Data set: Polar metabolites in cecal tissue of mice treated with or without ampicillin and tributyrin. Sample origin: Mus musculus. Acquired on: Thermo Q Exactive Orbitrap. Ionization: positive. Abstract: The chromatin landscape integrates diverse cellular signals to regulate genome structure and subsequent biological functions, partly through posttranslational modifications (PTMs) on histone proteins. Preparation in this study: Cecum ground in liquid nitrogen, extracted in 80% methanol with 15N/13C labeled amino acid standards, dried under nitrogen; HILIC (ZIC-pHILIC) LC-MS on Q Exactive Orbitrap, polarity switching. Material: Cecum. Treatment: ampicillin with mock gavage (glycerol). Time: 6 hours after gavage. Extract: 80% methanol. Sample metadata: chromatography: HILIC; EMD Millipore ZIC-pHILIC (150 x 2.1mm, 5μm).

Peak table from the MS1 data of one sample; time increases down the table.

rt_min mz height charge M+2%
12.72 128.953 1.3e5 - -
12.72 244.191 1.2e5 - -
12.72 279.047 1.2e5 - -
12.72 220.118 9.4e4 - -
12.72 84.055 8.6e4 - -
12.72 236.149 8.3e4 - -
12.72 188.103 8.1e4 - -
12.72 226.180 7.5e4 - -
12.72 232.040 7.4e4 - -
12.72 338.341 6.3e4 - -
12.72 365.105 5.9e4 - -
12.72 218.113 5.8e4 - -
12.75 305.084 1.5e5 - -
12.75 100.039 1.2e5 - -
12.75 321.058 1.1e5 - -
12.75 84.044 7.2e4 - -
12.75 209.069 6.6e4 - -
12.75 216.066 5.6e4 - -
12.75 81.017 5.2e4 - -
12.75 300.129 4.9e4 - -
12.75 381.079 4.8e4 - -
12.79 241.154 1.2e5 - -
12.79 180.086 9.4e4 - -
12.79 156.077 5.1e4 - -
12.79 203.052 4.9e4 - -
12.79 277.095 4.8e4 - -
12.79 171.102 4.3e4 - -
12.79 538.175 2.3e5 1 5
12.79 554.149 1.4e5 1 8
12.82 148.097 3.8e5 1 -
12.82 244.129 3.3e5 1 -
12.82 229.118 2.8e5 - -
12.82 83.060 2.8e5 - -
12.82 74.071 2.6e5 - -
12.82 218.102 1.1e5 - -
12.82 120.065 1.1e5 - -
12.82 228.196 1.0e5 - -
12.82 315.158 8.6e4 - -
12.82 256.165 5.7e4 - -
12.82 212.164 4.4e4 - -
12.82 244.118 4.3e4 - -
12.82 466.124 5.8e4 1 -
12.85 422.159 3.3e5 - -
12.85 247.140 2.6e5 - -
12.85 138.599 7.7e4 - -
12.85 158.154 6.9e4 - -
12.85 147.092 5.7e4 - -
12.85 296.134 5.6e4 - -
12.85 128.107 4.9e4 - -
12.85 222.097 4.8e4 - -
12.85 290.269 4.7e4 - -
12.85 89.115 4.6e4 - -
12.85 89.060 4.4e4 - -
12.86 444.141 2.9e5 1 4
12.86 460.116 1.4e5 1 13
12.86 487.280 6.8e4 1 -
12.86 465.208 4.6e4 1 -
12.88 404.148 3.1e5 - -
12.88 304.139 4.4e4 - -
12.89 820.736 7.6e4 3 -
12.91 113.034 1.7e5 - -
12.91 203.102 1.6e5 - -
12.91 385.128 1.6e5 - -
12.91 71.073 1.1e5 - -
12.91 232.118 1.0e5 - -
12.92 491.180 6.2e5 1 3
12.92 507.154 3.7e5 1 12
12.92 701.244 2.1e5 1 5
12.92 474.164 1.4e5 1 -
12.92 717.217 8.1e4 1 -
12.92 723.226 6.3e4 1 -
12.95 283.110 6.0e5 - -
12.95 361.087 4.1e5 - -
12.95 86.096 3.9e5 - -
12.95 336.087 2.6e5 - -
12.95 245.113 1.8e5 - -
12.95 198.089 1.3e5 - -
12.95 98.983 1.3e5 - -
12.95 59.073 1.0e5 - -
12.95 446.159 1.2e5 - -
12.95 440.061 9.8e4 1 -
12.95 583.188 6.4e4 1 -
12.95 486.221 5.7e4 - -
12.95 631.741 5.3e4 2 -
12.95 514.187 4.6e4 - -
12.95 641.168 4.3e4 - -
12.98 125.000 5.6e5 - -
12.98 58.065 4.4e5 - -
12.98 58.064 2.7e5 - -
12.98 277.084 1.9e5 - -
12.98 59.072 1.1e5 - -
12.98 748.282 3.7e5 1 10
12.98 537.696 1.3e5 1 -
12.98 764.256 8.9e4 1 -
12.98 545.181 8.6e4 - -
12.98 619.186 7.4e4 1 -
12.98 627.173 7.0e4 1 -
12.98 451.187 5.8e4 - -
12.98 840.289 5.7e4 1 -
12.98 599.165 4.6e4 - -
